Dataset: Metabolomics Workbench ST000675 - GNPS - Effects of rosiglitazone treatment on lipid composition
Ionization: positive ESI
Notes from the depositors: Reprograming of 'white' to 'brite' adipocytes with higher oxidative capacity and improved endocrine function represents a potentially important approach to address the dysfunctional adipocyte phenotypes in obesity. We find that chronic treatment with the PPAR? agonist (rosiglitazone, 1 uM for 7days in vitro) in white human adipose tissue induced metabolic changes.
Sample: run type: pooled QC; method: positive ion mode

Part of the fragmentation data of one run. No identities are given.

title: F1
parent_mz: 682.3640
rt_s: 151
peak_mz: [682.3625,637.3073,581.2413,525.1793,680.1921,337.0213,393.0857,469.1165]
intensity: [100.0,24.4,13.9,2.8,0.8,0.7,0.7,0.7]

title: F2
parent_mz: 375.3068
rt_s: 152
peak_mz: [357.3033,83.0446]
intensity: [100.0,2.9]

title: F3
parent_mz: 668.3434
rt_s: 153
peak_mz: [637.3094,581.2461,654.3339,525.1806,668.3366,393.0823]
intensity: [100.0,43.7,31.0,23.3,13.9,6.4]

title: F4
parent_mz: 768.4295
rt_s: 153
peak_mz: [768.4379,132.1382,132.1016,184.0704,660.3125,86.0966,86.1051]
intensity: [100.0,73.3,3.8,3.0,2.8,2.0,1.5]

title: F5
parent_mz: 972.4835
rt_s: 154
peak_mz: [637.3075,654.3350,972.4841,581.2442,638.3144,525.1824]
intensity: [100.0,22.4,18.2,17.2,3.0,2.9]

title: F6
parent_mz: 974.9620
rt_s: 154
peak_mz: [637.3073,659.2914,974.9610,581.2455,654.3312,638.3122,639.3177,656.3327,640.3203,966.4514,582.2451,638.2799]
intensity: [100.0,73.2,60.2,20.1,14.9,10.9,8.4,4.2,4.1,3.0,2.4,2.2]

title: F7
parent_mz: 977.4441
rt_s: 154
peak_mz: [659.2884,977.4385,660.3204,638.3228,583.2564,660.2708]
intensity: [100.0,70.9,7.2,4.1,3.4,2.4]

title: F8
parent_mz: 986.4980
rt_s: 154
peak_mz: [637.3087,682.3685,654.3346,986.5087,581.2424,675.2584,683.3674,660.2883,525.1709,659.3008]
intensity: [100.0,86.1,31.1,30.2,21.1,10.2,7.8,6.1,4.9,4.9]

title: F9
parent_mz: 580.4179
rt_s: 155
peak_mz: [369.3495,520.2760,439.3401,562.4967,545.4738,161.1378,341.0159,184.0679,563.4746,233.2214,135.1149,184.0818,459.2344]
intensity: [100.0,26.5,22.8,16.0,7.9,7.1,6.2,6.1,5.3,5.1,2.6,2.5,2.4]

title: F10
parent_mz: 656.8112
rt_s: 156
peak_mz: [639.3124,583.2486,637.3056,581.2420,582.2466,527.1862,656.8097,526.1848,525.1815,654.3326,640.3181,638.3113]
intensity: [100.0,36.4,31.9,12.9,8.7,7.5,7.4,3.7,3.7,3.6,3.1,2.8]

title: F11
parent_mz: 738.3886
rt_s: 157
peak_mz: [637.3069,102.1286,581.2430,102.0920,659.2855,525.1835,101.1073]
intensity: [100.0,45.0,41.0,11.5,7.8,7.7,2.4]

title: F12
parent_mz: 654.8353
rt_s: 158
peak_mz: [637.3053,581.2434,525.1812,638.3105,582.2463,337.0245,393.0875,469.1186]
intensity: [100.0,53.0,14.8,14.1,5.1,4.6,4.5,2.7]

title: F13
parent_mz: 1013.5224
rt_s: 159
peak_mz: [974.9241,736.4080,637.2977,659.3016,893.2484,654.3425,581.2402,659.2823,974.9695,637.3231,1013.5272,376.3112,737.3931,695.3641,638.3103,581.2847,974.4521,953.3405,660.2770,637.2596,525.1813,100.1113]
intensity: [100.0,83.8,66.6,19.4,18.8,16.7,15.2,15.1,13.8,13.0,10.0,6.1,5.1,5.0,4.8,4.6,3.9,3.9,3.2,3.2,2.9,2.7]

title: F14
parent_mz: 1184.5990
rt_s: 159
peak_mz: [531.2753,1184.6003,637.3060,548.2996,397.2008,654.3289,411.1797,119.0857]
intensity: [100.0,49.2,13.5,9.1,6.8,4.6,3.7,2.5]

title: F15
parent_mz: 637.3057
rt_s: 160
peak_mz: [637.3070,581.2439,525.1807,337.0237,393.0860,469.1176]
intensity: [100.0,62.6,20.4,6.7,6.4,3.7]

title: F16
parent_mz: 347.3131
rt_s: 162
peak_mz: [330.0096,199.0648,98.9801,151.0975,139.0019,279.0876,253.9996,71.0875,174.9963,330.0237,98.9866,264.1452,226.9713,220.9685,139.0162,135.0805,298.2570,252.9990,227.0213,59.0632,110.9798]
intensity: [100.0,38.8,33.4,26.4,26.4,17.2,16.4,14.5,12.5,12.5,12.0,11.2,10.4,10.2,8.1,8.0,5.9,5.5,5.2,4.6,3.6]

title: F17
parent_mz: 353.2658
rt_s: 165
peak_mz: [353.2674,85.0441,293.0343,128.9479]
intensity: [100.0,5.0,4.1,1.8]

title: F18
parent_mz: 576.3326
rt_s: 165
peak_mz: [531.2742,576.3321,119.0854,263.1276,397.2031,133.0629,411.1790,307.1203,243.1003]
intensity: [100.0,48.0,31.2,12.5,11.8,6.4,6.2,4.1,2.2]

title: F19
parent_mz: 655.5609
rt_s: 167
peak_mz: [638.3110,582.2487,655.5637,526.1863,581.2440,525.1827]
intensity: [100.0,31.4,14.9,6.6,4.8,2.4]

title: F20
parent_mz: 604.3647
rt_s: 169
peak_mz: [604.3647,74.0998,323.2786,463.3440,119.0832,133.0613]
intensity: [100.0,22.9,11.5,11.0,9.8,5.9]

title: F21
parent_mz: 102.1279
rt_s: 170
peak_mz: [102.1304,60.0486,60.0845,58.0688,74.0998,72.0835]
intensity: [100.0,89.0,14.1,8.6,6.7,2.7]

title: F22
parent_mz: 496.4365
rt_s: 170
peak_mz: [496.4304,184.0733,443.4028,104.1093,478.3310,461.3862,433.3703,461.4026,409.2253,443.3756,166.0682,285.2688,133.0831,461.3715,455.3177,313.2714]
intensity: [100.0,73.1,26.4,22.8,20.8,16.2,12.5,11.8,9.1,8.4,7.8,7.6,6.9,3.2,3.2,2.7]

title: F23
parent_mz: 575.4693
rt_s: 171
peak_mz: [575.4682,433.1498,557.4610,335.1842,377.0925,321.0286,403.3579,539.4443,279.1117,271.2046,377.1100,515.3571,223.0486,447.3490,291.2293,377.0791,461.3684,119.0901,540.0821,539.4755]
intensity: [100.0,95.2,41.1,12.9,9.5,8.2,7.9,7.6,6.6,5.8,5.8,4.7,4.0,3.7,3.7,3.0,2.7,2.4,2.2,2.2]

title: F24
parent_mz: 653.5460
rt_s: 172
peak_mz: [653.5455,636.2878,580.2245,219.1729,609.3525,637.2964,59.0623,593.3253,636.3984,590.4458,373.2076,635.4516,580.2076,123.0925,636.3271,593.1531,593.4315]
intensity: [100.0,28.5,24.6,17.4,16.4,13.4,12.5,9.7,7.8,6.5,5.1,3.4,3.2,3.0,1.7,1.6,1.6]

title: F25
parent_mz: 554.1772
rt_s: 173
peak_mz: [371.1013,355.0702,281.0508,223.0637,554.1761,266.9995,207.0330,537.1465,519.1399,297.0826,341.0152,73.0497,265.0223]
intensity: [100.0,72.6,27.4,25.2,25.0,19.0,9.7,9.5,5.4,5.3,4.4,2.6,2.2]

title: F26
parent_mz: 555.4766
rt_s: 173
peak_mz: [372.1026,356.0706,371.1022,355.0724,223.0627,282.0502,281.0525,268.0023,224.0651,267.0005,538.1456,208.0329,207.0334,297.0828,342.0180,298.0856,73.0483,520.1447,504.1109,265.0227,446.1265]
intensity: [100.0,63.9,39.0,29.6,20.4,16.7,16.3,15.7,15.5,12.7,11.7,9.7,9.3,4.5,4.3,4.2,3.4,3.3,3.0,2.7,2.4]

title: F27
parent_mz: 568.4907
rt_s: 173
peak_mz: [533.4619,515.4455,551.4658,533.4409,505.4037,523.4235,497.4471,401.3446,435.3718,515.4640]
intensity: [100.0,32.3,31.1,28.2,27.4,23.3,22.7,16.3,12.7,9.2]

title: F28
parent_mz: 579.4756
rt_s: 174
peak_mz: [59.0643,561.4751,561.5119,561.4935,185.1171,543.4835,134.0705,534.2705,534.2999,119.0849,561.4517,120.0819]
intensity: [100.0,61.1,30.6,25.5,23.4,20.0,19.9,19.9,19.9,14.1,10.2,4.7]

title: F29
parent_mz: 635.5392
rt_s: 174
peak_mz: [635.5439,355.2179,337.2084,59.0607,553.2333,373.2156]
intensity: [100.0,87.6,10.4,9.4,4.6,3.7]

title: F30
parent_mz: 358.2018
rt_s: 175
peak_mz: [341.0937,196.9180,256.9577,153.0717,165.0640,152.0630]
intensity: [100.0,15.7,13.5,8.1,4.8,3.4]

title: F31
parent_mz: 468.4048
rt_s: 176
peak_mz: [415.3549,283.1821,405.3812,451.3994,468.4084,433.3452,433.3774,381.2076,89.0623]
intensity: [100.0,51.3,40.0,36.6,17.2,16.6,16.2,5.2,2.5]

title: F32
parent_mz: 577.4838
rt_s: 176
peak_mz: [532.2800,119.0872,577.4767,531.2687,120.0881,411.1824,133.0660,397.2042,264.1250,398.2101,308.1209,263.1349,412.1869,559.4891,463.3652,134.0675,263.1208]
intensity: [100.0,25.3,9.7,6.8,6.5,5.2,4.7,4.6,3.9,3.7,3.4,2.8,2.7,2.5,2.4,2.3,2.0]

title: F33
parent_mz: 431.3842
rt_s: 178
peak_mz: [244.1896,201.1624,175.1504,173.1314,147.0674]
intensity: [100.0,60.5,56.4,56.1,51.7]

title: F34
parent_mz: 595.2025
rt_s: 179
peak_mz: [595.2013,59.0633,559.4650,560.4794]
intensity: [100.0,42.0,11.2,3.7]

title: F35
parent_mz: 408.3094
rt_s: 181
peak_mz: [408.3142,250.1791,266.1742,221.1701,149.0230,362.3040,81.0241,221.1843,406.2964,321.2163,149.0348,220.1652,178.1131,391.2889,165.1119,283.1309,192.1358,164.1051,150.0840,136.0724]
intensity: [100.0,64.4,43.7,27.6,14.9,14.7,13.9,13.3,10.8,8.5,8.0,7.9,4.8,4.7,4.6,4.0,3.3,1.5,1.5,1.4]

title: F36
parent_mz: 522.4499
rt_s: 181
peak_mz: [522.4545,505.4329,184.0727,487.4293,505.4086,504.4254,487.4109,325.1083,133.0987,177.1650]
intensity: [100.0,94.9,41.8,30.6,27.7,27.7,20.4,11.1,5.3,4.1]

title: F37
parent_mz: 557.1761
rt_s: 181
peak_mz: [374.1018,225.0628,373.1036,540.1429,358.0783,557.1811,356.0734,283.0446,224.0619,357.0767,358.0521,282.0528,372.1028,223.0641,226.0719,373.0795,372.0824,266.9929,374.1271,208.0352]
intensity: [100.0,46.2,44.4,42.2,41.2,40.0,36.5,29.7,25.4,22.9,18.3,15.7,14.0,13.9,10.9,9.4,9.3,7.9,4.7,3.5]

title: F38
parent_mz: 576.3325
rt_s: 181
peak_mz: [531.2749,576.3354,119.0854,263.1272,411.1892,307.1162,133.0688,397.1930,481.0490,397.2245]
intensity: [100.0,49.1,32.6,15.5,14.6,11.1,7.2,5.7,2.5,2.3]

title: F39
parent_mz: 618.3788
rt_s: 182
peak_mz: [88.1124,119.0863,558.1829]
intensity: [100.0,89.4,38.7]

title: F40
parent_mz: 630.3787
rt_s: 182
peak_mz: [630.3760,531.2706,100.1115,411.1705,119.0886]
intensity: [100.0,88.7,19.5,16.9,11.4]

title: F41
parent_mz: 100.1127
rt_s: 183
peak_mz: [100.1142,55.0577,83.0879,59.0643,58.0741,58.0674,53.0446]
intensity: [100.0,84.7,57.3,9.7,6.9,2.8,2.6]

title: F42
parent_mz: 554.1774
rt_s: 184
peak_mz: [355.0714,371.1024,223.0620,281.0533,207.0291,267.0008,554.1835,371.1259,537.1468,207.0384,355.0988,341.0149]
intensity: [100.0,87.2,39.9,32.1,22.6,21.3,14.8,9.3,6.7,6.3,3.7,3.6]

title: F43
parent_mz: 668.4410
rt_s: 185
peak_mz: [668.4390,309.2105,561.1190,310.2130,324.2447,651.2453,324.2205,323.2238]
intensity: [100.0,87.5,27.5,27.2,17.4,14.8,10.4,5.2]

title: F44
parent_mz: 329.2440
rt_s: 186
peak_mz: [329.2438,98.9856,253.0002,174.9866,251.0061,176.9913,174.9934,80.9877,312.1629]
intensity: [100.0,15.1,9.6,6.5,4.5,4.5,2.2,0.9,0.6]

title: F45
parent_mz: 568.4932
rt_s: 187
peak_mz: [533.4630,551.4719,515.4426,532.4401,283.0522,508.3727,195.1415,265.2221,107.0877,184.0776,123.1095]
intensity: [100.0,64.9,61.3,12.0,11.6,7.8,7.2,5.6,5.4,4.7,3.8]

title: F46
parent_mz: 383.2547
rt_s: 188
peak_mz: [323.2260,383.2534,324.2220,341.2381,163.0807,342.2073]
intensity: [100.0,61.0,7.2,6.4,2.6,2.1]

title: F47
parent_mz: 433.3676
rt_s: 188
peak_mz: [433.3638,416.2108,373.2872,119.0810,415.3493,120.0930,119.0910]
intensity: [100.0,31.4,7.1,2.7,2.5,2.0,1.3]

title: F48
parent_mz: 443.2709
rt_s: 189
peak_mz: [323.2260,383.2552,383.2849,309.2138,309.1987,309.2362]
intensity: [100.0,42.4,22.0,20.6,7.0,4.7]

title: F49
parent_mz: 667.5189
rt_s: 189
peak_mz: [667.5226,323.2269,309.2114,607.5055,383.2519,341.2378,649.5287,327.2373,625.5021,607.4517]
intensity: [100.0,30.2,27.9,20.5,4.2,1.9,1.6,1.6,0.9,0.9]

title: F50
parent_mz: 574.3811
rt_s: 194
peak_mz: [574.3867,515.3165,463.0013,539.0739,557.4554,479.0396,104.1070,400.9872,445.2200,146.9799,530.2010,135.0637,326.9631,539.4417,369.3330,388.9850,539.0966,557.4360,384.9613,556.4388,556.4731,479.0160]
intensity: [100.0,34.2,7.1,4.5,4.2,3.7,3.4,2.7,2.4,1.8,1.6,1.5,1.5,1.4,1.4,1.3,1.2,1.2,1.0,1.0,1.0,0.9]

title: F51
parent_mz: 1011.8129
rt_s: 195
peak_mz: [951.6233,667.5242,727.4244,951.7537,621.5264,1011.8090,667.4978,727.3464,727.4720,667.3465,620.5117]
intensity: [100.0,48.0,35.4,28.1,14.5,13.9,13.2,11.8,11.8,3.8,3.6]

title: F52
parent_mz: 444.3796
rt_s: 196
peak_mz: [444.3828,59.0644,324.2360,384.2479,323.2319,399.2477,299.1609,427.2340,310.2082,427.3011,184.0712,101.1046,399.2723,121.0986,427.3405,167.1093]
intensity: [100.0,34.1,27.9,11.4,8.4,6.4,6.1,4.8,3.1,2.4,2.4,2.3,2.3,1.9,1.2,0.8]

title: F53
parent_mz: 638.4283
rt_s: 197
peak_mz: [638.4269,582.2728,354.1956,526.2181,353.1923,59.0621,578.1889,394.0844,603.0872,581.2705,337.0225,526.2430,393.0977,525.2083,621.2927,165.0293,470.1135,338.0302,581.2927,526.1959,386.9487,298.1349]
intensity: [100.0,72.7,23.0,18.9,13.7,11.7,11.5,9.3,8.2,8.1,7.5,7.1,6.9,6.9,6.3,5.8,5.2,4.4,4.0,3.8,3.8,3.7]

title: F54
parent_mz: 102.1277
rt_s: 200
peak_mz: [102.1305,60.0481,60.0851,58.0686,74.1003,72.0805]
intensity: [100.0,83.3,12.8,6.1,5.5,2.2]

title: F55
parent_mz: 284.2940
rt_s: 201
peak_mz: [239.1440,179.9953,238.1208,130.1248,83.0870]
intensity: [100.0,30.2,26.0,6.4,5.1]

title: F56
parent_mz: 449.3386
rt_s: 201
peak_mz: [59.0653,366.2264,84.0805]
intensity: [100.0,28.6,4.6]

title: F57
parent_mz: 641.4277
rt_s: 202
peak_mz: [219.1747,641.4336,624.4029,606.1844,361.2332]
intensity: [100.0,50.2,6.0,3.9,3.8]

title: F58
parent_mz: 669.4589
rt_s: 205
peak_mz: [669.4563,413.2728,652.3821,609.4376,565.1650]
intensity: [100.0,15.3,12.3,8.0,7.7]

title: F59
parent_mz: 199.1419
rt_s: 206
peak_mz: [157.9763,98.9607,199.1443,116.9462,158.0152,126.9675,57.9435,57.9390]
intensity: [100.0,52.2,49.8,16.9,12.1,10.9,7.3,2.4]

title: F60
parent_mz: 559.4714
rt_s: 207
peak_mz: [559.4733,413.2690,119.0901]
intensity: [100.0,26.6,3.6]

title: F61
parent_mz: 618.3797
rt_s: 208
peak_mz: [618.3753,523.0938,88.1119,559.1658,382.1460,500.1654,506.1760,88.1186]
intensity: [100.0,22.1,18.8,16.5,8.4,7.2,4.8,4.0]

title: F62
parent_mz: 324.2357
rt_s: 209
peak_mz: [324.2361,112.0778,146.0619,223.1128,279.0914,123.1187,84.0823]
intensity: [100.0,18.5,11.9,11.8,6.6,4.9,4.5]

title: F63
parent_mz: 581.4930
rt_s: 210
peak_mz: [581.4914,59.0637,545.5043,191.1555,546.4755,527.4807,237.1644,133.0998,253.0980]
intensity: [100.0,23.8,10.9,5.2,4.4,4.3,2.9,2.2,1.5]
